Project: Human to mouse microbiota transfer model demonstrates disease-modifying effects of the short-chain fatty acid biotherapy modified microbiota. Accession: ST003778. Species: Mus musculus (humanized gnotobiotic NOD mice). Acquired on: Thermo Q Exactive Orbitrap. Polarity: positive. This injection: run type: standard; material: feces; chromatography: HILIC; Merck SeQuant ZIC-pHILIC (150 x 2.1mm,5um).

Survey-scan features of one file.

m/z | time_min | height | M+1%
316.189 | 17.60 | 9.5e4 | -
526.883 | 17.61 | 1.1e5 | -
326.853 | 17.61 | 1.1e5 | -
392.827 | 17.61 | 1.1e5 | -
340.719 | 17.61 | 1.1e5 | -
102.091 | 17.63 | 2.8e5 | -
342.860 | 17.63 | 1.1e5 | -
104.107 | 17.63 | 8.8e4 | -
158.118 | 17.63 | 8.7e4 | -
160.051 | 17.65 | 2.2e5 | -
212.117 | 17.65 | 2.0e5 | -
384.815 | 17.65 | 9.9e4 | -
358.880 | 17.65 | 8.9e4 | -
396.867 | 17.66 | 1.3e5 | -
454.848 | 17.66 | 1.0e5 | -
313.176 | 17.66 | 1.0e5 | -
228.123 | 17.66 | 9.6e4 | -
129.139 | 17.68 | 1.7e5 | -
373.259 | 17.68 | 9.8e4 | -
112.932 | 17.68 | 8.7e4 | -
186.945 | 17.69 | 3.5e5 | -
252.929 | 17.71 | 1.2e5 | -
130.087 | 17.71 | 1.1e5 | -
202.027 | 17.71 | 8.7e4 | -
318.844 | 17.73 | 9.8e4 | -
340.831 | 17.74 | 1.0e5 | -
184.098 | 17.76 | 9.5e4 | -
178.123 | 17.77 | 1.3e5 | -
340.316 | 17.77 | 1.2e5 | -
312.883 | 17.77 | 1.0e5 | -
173.129 | 17.77 | 9.7e4 | -
139.013 | 17.77 | 9.0e4 | -
365.207 | 17.77 | 8.9e4 | -
177.087 | 17.79 | 1.1e5 | -
172.097 | 17.81 | 1.1e5 | -
456.805 | 17.81 | 9.7e4 | -
88.076 | 17.82 | 1.3e5 | -
317.172 | 17.82 | 9.1e4 | -
195.066 | 17.82 | 9.0e4 | -
149.118 | 17.84 | 9.2e4 | -
462.351 | 17.85 | 1.3e5 | -
340.204 | 17.87 | 1.8e5 | -
160.058 | 17.87 | 1.7e5 | -
260.912 | 17.87 | 1.5e5 | -
453.410 | 17.87 | 1.4e5 | -
212.068 | 17.87 | 1.2e5 | -
280.887 | 17.87 | 1.1e5 | -
343.896 | 17.87 | 1.0e5 | -
414.851 | 17.87 | 1.0e5 | -
360.182 | 17.87 | 9.6e4 | -
499.118 | 17.89 | 9.4e4 | -
546.795 | 17.90 | 1.3e5 | -
472.378 | 17.92 | 1.5e5 | -
213.124 | 17.93 | 8.7e4 | -
474.806 | 17.95 | 1.8e5 | -
453.278 | 17.95 | 1.5e5 | -
250.063 | 17.95 | 1.1e5 | -
195.975 | 17.97 | 8.8e4 | -
160.051 | 17.98 | 1.5e5 | -
210.150 | 17.98 | 1.2e5 | -
277.731 | 17.98 | 1.2e5 | -
326.884 | 17.98 | 1.2e5 | -
186.124 | 18.00 | 1.0e5 | -
379.237 | 18.00 | 1.0e5 | -
102.128 | 18.01 | 4.5e5 | -
145.097 | 18.01 | 1.3e5 | -
332.258 | 18.01 | 1.2e5 | -
227.199 | 18.04 | 1.0e5 | -
236.898 | 18.08 | 3.2e5 | -
88.076 | 18.08 | 1.8e5 | -
177.055 | 18.08 | 1.8e5 | -
342.860 | 18.08 | 1.0e5 | -
114.055 | 18.08 | 1.0e5 | -
160.055 | 18.09 | 2.3e5 | -
212.134 | 18.09 | 2.0e5 | -
160.101 | 18.09 | 1.7e5 | -
209.069 | 18.09 | 1.1e5 | -
340.839 | 18.09 | 1.1e5 | -
177.076 | 18.09 | 8.9e4 | -
373.259 | 18.09 | 8.7e4 | -
340.192 | 18.12 | 3.0e5 | -
212.062 | 18.12 | 2.3e5 | -
242.913 | 18.12 | 1.1e5 | -
340.316 | 18.14 | 1.7e5 | -
227.139 | 18.14 | 1.1e5 | -
136.950 | 18.16 | 3.0e5 | -
166.065 | 18.16 | 8.8e4 | -
453.410 | 18.19 | 1.4e5 | -
340.882 | 18.19 | 1.0e5 | -
227.199 | 18.20 | 1.1e5 | -
129.102 | 18.25 | 1.2e5 | -
263.911 | 18.27 | 1.6e5 | -
526.883 | 18.27 | 1.0e5 | -
281.922 | 18.30 | 1.3e5 | -
302.899 | 18.32 | 1.0e5 | -
358.880 | 18.32 | 9.3e4 | -
143.011 | 18.35 | 1.4e5 | -
277.731 | 18.35 | 1.2e5 | -
145.986 | 18.35 | 1.0e5 | -
262.144 | 18.35 | 9.5e4 | -
340.316 | 18.38 | 1.6e5 | -
348.257 | 18.40 | 1.1e5 | -
340.425 | 18.40 | 8.7e4 | -
453.278 | 18.41 | 1.6e5 | -
227.152 | 18.41 | 1.0e5 | -
456.352 | 18.43 | 1.4e5 | -
343.154 | 18.44 | 1.2e5 | -
462.850 | 18.44 | 9.9e4 | -
340.329 | 18.46 | 2.0e5 | -
340.204 | 18.46 | 1.9e5 | 40
476.798 | 18.46 | 1.2e5 | -
470.781 | 18.46 | 9.8e4 | -
212.176 | 18.46 | 8.7e4 | -
212.129 | 18.48 | 1.9e5 | -
410.825 | 18.49 | 1.1e5 | -
288.883 | 18.49 | 9.6e4 | -
326.852 | 18.49 | 9.2e4 | -
310.878 | 18.52 | 1.5e5 | -
270.885 | 18.54 | 3.1e5 | -
160.062 | 18.54 | 9.7e4 | -
212.112 | 18.56 | 1.1e5 | -
490.782 | 18.56 | 9.8e4 | -
346.844 | 18.57 | 1.4e5 | -
254.863 | 18.57 | 1.1e5 | -
173.081 | 18.59 | 1.4e5 | -
340.192 | 18.61 | 2.2e5 | -
340.340 | 18.61 | 1.8e5 | -
212.135 | 18.61 | 1.7e5 | -
212.062 | 18.61 | 1.6e5 | -
227.139 | 18.61 | 9.9e4 | -
220.887 | 18.62 | 1.7e5 | -
453.410 | 18.62 | 1.5e5 | -
227.199 | 18.62 | 1.2e5 | -
318.845 | 18.62 | 1.0e5 | -
357.283 | 18.62 | 8.8e4 | -
285.241 | 18.64 | 4.9e5 | -
132.102 | 18.64 | 9.8e4 | -
173.129 | 18.64 | 9.1e4 | -
548.734 | 18.65 | 1.1e5 | -
340.828 | 18.67 | 3.3e5 | -
160.098 | 18.67 | 1.8e5 | -
277.731 | 18.67 | 1.2e5 | -
340.328 | 18.68 | 2.8e5 | -
212.129 | 18.68 | 2.5e5 | -
250.189 | 18.68 | 9.3e4 | -
202.998 | 18.70 | 1.5e5 | -
562.715 | 18.70 | 1.4e5 | -
518.754 | 18.70 | 1.2e5 | -
382.838 | 18.72 | 2.8e5 | -
180.895 | 18.72 | 2.4e5 | -
278.863 | 18.72 | 1.5e5 | -
222.911 | 18.72 | 1.3e5 | -
195.959 | 18.72 | 1.2e5 | -
371.865 | 18.72 | 1.1e5 | -
240.957 | 18.73 | 3.4e5 | -
199.931 | 18.73 | 2.9e5 | -
297.898 | 18.73 | 2.7e5 | -
426.801 | 18.73 | 1.2e5 | -
654.674 | 18.73 | 9.9e4 | -
660.683 | 18.73 | 9.2e4 | -
313.176 | 18.73 | 8.8e4 | -
260.002 | 18.75 | 3.0e5 | -
257.933 | 18.75 | 2.1e5 | -
442.767 | 18.75 | 1.7e5 | -
132.066 | 18.75 | 1.0e5 | -
502.785 | 18.75 | 1.0e5 | -
186.161 | 18.75 | 9.7e4 | -
374.803 | 18.75 | 9.4e4 | -
284.870 | 18.76 | 4.2e5 | -
198.897 | 18.76 | 3.8e5 | -
398.803 | 18.76 | 2.2e5 | -
217.941 | 18.76 | 2.1e5 | -
177.949 | 18.76 | 1.5e5 | -
376.820 | 18.76 | 1.4e5 | -
524.766 | 18.76 | 1.2e5 | -
239.923 | 18.78 | 3.3e5 | -
420.784 | 18.78 | 2.4e5 | -
341.862 | 18.78 | 1.8e5 | -
319.880 | 18.80 | 2.4e5 | -
292.942 | 18.80 | 2.2e5 | -
540.736 | 18.80 | 1.4e5 | -
224.979 | 18.80 | 1.4e5 | -
240.906 | 18.80 | 1.3e5 | -
417.848 | 18.80 | 1.1e5 | -
491.816 | 18.80 | 1.0e5 | -
133.028 | 18.80 | 9.9e4 | -
375.837 | 18.81 | 1.0e5 | -
183.966 | 18.81 | 9.6e4 | -
144.934 | 18.81 | 9.0e4 | -
306.852 | 18.83 | 2.6e5 | -
236.986 | 18.83 | 2.1e5 | -
404.819 | 18.83 | 1.7e5 | -
212.112 | 18.83 | 1.5e5 | -
252.978 | 18.83 | 1.2e5 | -
496.770 | 18.83 | 1.1e5 | -
227.153 | 18.83 | 9.5e4 | -
322.826 | 18.84 | 1.1e5 | -
300.834 | 18.84 | 1.0e5 | -
235.951 | 18.84 | 9.9e4 | -
482.759 | 18.84 | 9.0e4 | -
380.820 | 18.86 | 1.5e5 | -
158.913 | 18.86 | 1.3e5 | -
448.785 | 18.86 | 9.1e4 | -
340.340 | 18.88 | 1.2e5 | -
118.123 | 18.88 | 1.1e5 | -
340.294 | 18.89 | 2.2e5 | -
240.132 | 18.89 | 9.1e4 | -
453.291 | 18.91 | 9.3e4 | -
462.173 | 18.92 | 2.3e5 | 30
356.801 | 18.92 | 9.2e4 | -
212.165 | 18.96 | 9.0e4 | -
238.889 | 18.97 | 4.1e5 | -
340.226 | 18.97 | 2.6e5 | -
182.154 | 18.97 | 8.7e4 | -
204.914 | 18.99 | 5.0e5 | -
340.328 | 18.99 | 2.2e5 | -
340.180 | 18.99 | 1.4e5 | -
212.068 | 18.99 | 1.4e5 | -
136.076 | 18.99 | 9.3e4 | -
340.706 | 18.99 | 9.2e4 | -
379.238 | 18.99 | 8.9e4 | -
446.792 | 19.02 | 1.1e5 | -
285.743 | 19.04 | 2.1e5 | -
340.904 | 19.04 | 9.9e4 | -
344.853 | 19.05 | 1.6e5 | -
174.113 | 19.05 | 1.3e5 | -
299.713 | 19.05 | 9.2e4 | -
340.303 | 19.07 | 3.1e5 | -
223.945 | 19.07 | 1.3e5 | -
405.199 | 19.09 | 1.0e5 | -
453.397 | 19.09 | 9.1e4 | -
304.860 | 19.10 | 4.5e5 | -
212.062 | 19.12 | 1.9e5 | -
340.339 | 19.12 | 1.8e5 | -
212.135 | 19.12 | 1.2e5 | -
370.832 | 19.13 | 1.6e5 | -
476.798 | 19.13 | 1.2e5 | -
264.868 | 19.13 | 1.1e5 | -
340.316 | 19.15 | 1.9e5 | -
212.112 | 19.15 | 1.8e5 | -
490.782 | 19.18 | 9.9e4 | -
359.736 | 19.18 | 9.9e4 | -
326.852 | 19.20 | 8.7e4 | -
100.112 | 19.21 | 4.5e5 | 13
216.907 | 19.21 | 9.8e4 | -
360.182 | 19.21 | 9.5e4 | -
320.834 | 19.23 | 1.2e5 | -
302.899 | 19.25 | 1.4e5 | -
212.123 | 19.26 | 1.3e5 | -
286.860 | 19.26 | 1.1e5 | -
288.883 | 19.28 | 1.1e5 | -
238.144 | 19.31 | 1.2e5 | -
318.900 | 19.31 | 9.9e4 | -
682.521 | 19.33 | 1.0e5 | -
184.921 | 19.36 | 1.2e5 | -
446.792 | 19.36 | 8.7e4 | -
339.870 | 19.39 | 1.9e5 | -
199.129 | 19.39 | 9.2e4 | -
100.112 | 19.41 | 4.8e5 | -
362.242 | 19.41 | 1.0e5 | -
340.329 | 19.42 | 3.5e5 | -
212.129 | 19.42 | 2.7e5 | -
340.179 | 19.42 | 2.5e5 | 45
340.204 | 19.42 | 2.0e5 | 38
212.056 | 19.42 | 1.9e5 | -
453.450 | 19.42 | 1.1e5 | -
227.213 | 19.42 | 1.1e5 | -
227.132 | 19.42 | 8.9e4 | -
462.851 | 19.42 | 8.8e4 | -
102.091 | 19.46 | 2.6e5 | -
183.102 | 19.46 | 9.1e4 | -
234.918 | 19.47 | 2.9e5 | -
316.189 | 19.47 | 1.1e5 | -
142.123 | 19.47 | 1.1e5 | -
144.928 | 19.52 | 4.5e5 | -
168.947 | 19.52 | 3.8e5 | -
277.180 | 19.55 | 2.3e5 | -
250.892 | 19.55 | 9.6e4 | -
199.170 | 19.57 | 8.8e4 | -
165.079 | 19.58 | 1.0e5 | -
702.495 | 19.58 | 9.3e4 | -
410.825 | 19.60 | 1.6e5 | -
274.911 | 19.62 | 1.3e5 | -
132.102 | 19.62 | 1.0e5 | -
413.288 | 19.63 | 2.6e5 | -
85.064 | 19.63 | 1.6e5 | -
212.068 | 19.63 | 1.5e5 | -
453.278 | 19.63 | 1.5e5 | -
235.118 | 19.63 | 1.4e5 | -
296.919 | 19.63 | 1.2e5 | -
227.152 | 19.66 | 1.2e5 | -
362.821 | 19.68 | 8.9e4 | -
203.107 | 19.70 | 1.4e5 | -
374.858 | 19.71 | 1.7e5 | -
462.351 | 19.73 | 1.7e5 | -
340.096 | 19.73 | 8.8e4 | -
338.836 | 19.74 | 1.1e5 | -
352.876 | 19.74 | 9.5e4 | -
613.416 | 19.74 | 9.0e4 | -
193.096 | 19.76 | 1.1e5 | -
308.886 | 19.78 | 2.6e5 | -
334.866 | 19.78 | 1.1e5 | -
100.039 | 19.79 | 1.3e5 | -
212.062 | 19.81 | 1.7e5 | -
111.039 | 19.84 | 2.5e5 | -
102.034 | 19.84 | 1.9e5 | -
404.809 | 19.86 | 1.1e5 | -
209.069 | 19.86 | 1.0e5 | -
115.123 | 19.87 | 2.6e5 | -
340.294 | 19.87 | 2.4e5 | -
153.074 | 19.87 | 1.0e5 | -
226.937 | 19.89 | 1.6e5 | -
470.781 | 19.89 | 1.2e5 | -
299.713 | 19.89 | 8.7e4 | -
292.909 | 19.90 | 1.2e5 | -
372.250 | 19.92 | 1.3e5 | -
332.258 | 19.94 | 1.1e5 | -
342.266 | 19.95 | 1.4e5 | -
89.071 | 19.98 | 5.8e5 | -
212.112 | 19.98 | 2.1e5 | -
340.719 | 19.98 | 1.2e5 | -
203.956 | 20.00 | 2.4e5 | -
277.731 | 20.00 | 1.2e5 | -
227.153 | 20.00 | 1.0e5 | -
413.791 | 20.02 | 1.8e5 | -
453.292 | 20.11 | 8.8e4 | -
89.071 | 20.13 | 5.7e5 | -
286.860 | 20.14 | 9.0e4 | -
126.055 | 20.16 | 1.1e5 | -
359.735 | 20.16 | 1.0e5 | -
186.945 | 20.17 | 2.7e5 | -
239.107 | 20.17 | 2.0e5 | -
474.806 | 20.17 | 1.1e5 | -
576.745 | 20.17 | 1.1e5 | -
349.767 | 20.19 | 2.9e5 | -
132.077 | 20.22 | 1.0e5 | -
212.079 | 20.24 | 1.8e5 | -
302.899 | 20.24 | 8.9e4 | -
340.192 | 20.29 | 2.4e5 | -
212.062 | 20.29 | 2.1e5 | -
162.077 | 20.29 | 9.5e4 | -
462.851 | 20.29 | 8.9e4 | -
146.081 | 20.30 | 1.1e5 | -
340.904 | 20.33 | 8.8e4 | -
340.340 | 20.38 | 1.4e5 | -
212.123 | 20.38 | 1.3e5 | -
136.076 | 20.40 | 1.1e5 | -
118.050 | 20.41 | 9.9e4 | -
164.072 | 20.48 | 1.3e5 | -
326.884 | 20.49 | 1.1e5 | -
307.213 | 20.51 | 1.3e5 | -
212.129 | 20.53 | 1.9e5 | -
340.327 | 20.53 | 1.7e5 | -
212.068 | 20.53 | 1.2e5 | -
340.181 | 20.54 | 1.6e5 | -
212.056 | 20.54 | 1.5e5 | -
340.829 | 20.54 | 1.2e5 | -
227.199 | 20.54 | 1.1e5 | -
88.076 | 20.56 | 1.5e5 | -
702.496 | 20.56 | 8.9e4 | -
333.147 | 20.59 | 1.1e5 | -
182.154 | 20.61 | 9.4e4 | -
395.216 | 20.62 | 2.8e5 | -
251.055 | 20.64 | 1.0e5 | -
302.565 | 20.69 | 1.4e5 | -
340.718 | 20.70 | 1.0e5 | -
303.903 | 20.72 | 1.8e5 | -
274.933 | 20.73 | 1.1e5 | -
175.145 | 20.75 | 2.4e5 | -
218.896 | 20.75 | 2.1e5 | -
343.896 | 20.75 | 8.8e4 | -
412.830 | 20.80 | 8.7e4 | -
164.067 | 20.85 | 3.6e5 | -
180.045 | 20.85 | 3.0e5 | -
140.022 | 20.85 | 2.1e5 | -
88.076 | 20.85 | 1.6e5 | -
340.328 | 20.85 | 1.2e5 | -
160.181 | 20.85 | 1.1e5 | -
321.914 | 20.85 | 8.9e4 | -
212.112 | 20.86 | 1.8e5 | -
340.805 | 20.88 | 8.9e4 | -
340.316 | 20.90 | 1.2e5 | -
359.234 | 20.91 | 2.5e5 | -
180.940 | 20.96 | 1.0e5 | -
117.066 | 20.96 | 9.6e4 | -
212.068 | 21.02 | 1.3e5 | -
368.842 | 21.04 | 1.9e5 | -
342.861 | 21.07 | 9.7e4 | -
362.242 | 21.09 | 1.4e5 | 39
212.135 | 21.12 | 1.1e5 | -
212.123 | 21.17 | 1.2e5 | -
212.062 | 21.19 | 1.8e5 | -
124.041 | 21.23 | 2.7e5 | -
212.057 | 21.27 | 1.1e5 | -
412.830 | 21.33 | 9.5e4 | -
195.975 | 21.36 | 1.1e5 | -
340.329 | 21.38 | 1.0e5 | 54
147.169 | 21.40 | 1.3e5 | -
260.913 | 21.44 | 1.9e5 | 22
125.038 | 21.49 | 3.4e5 | -
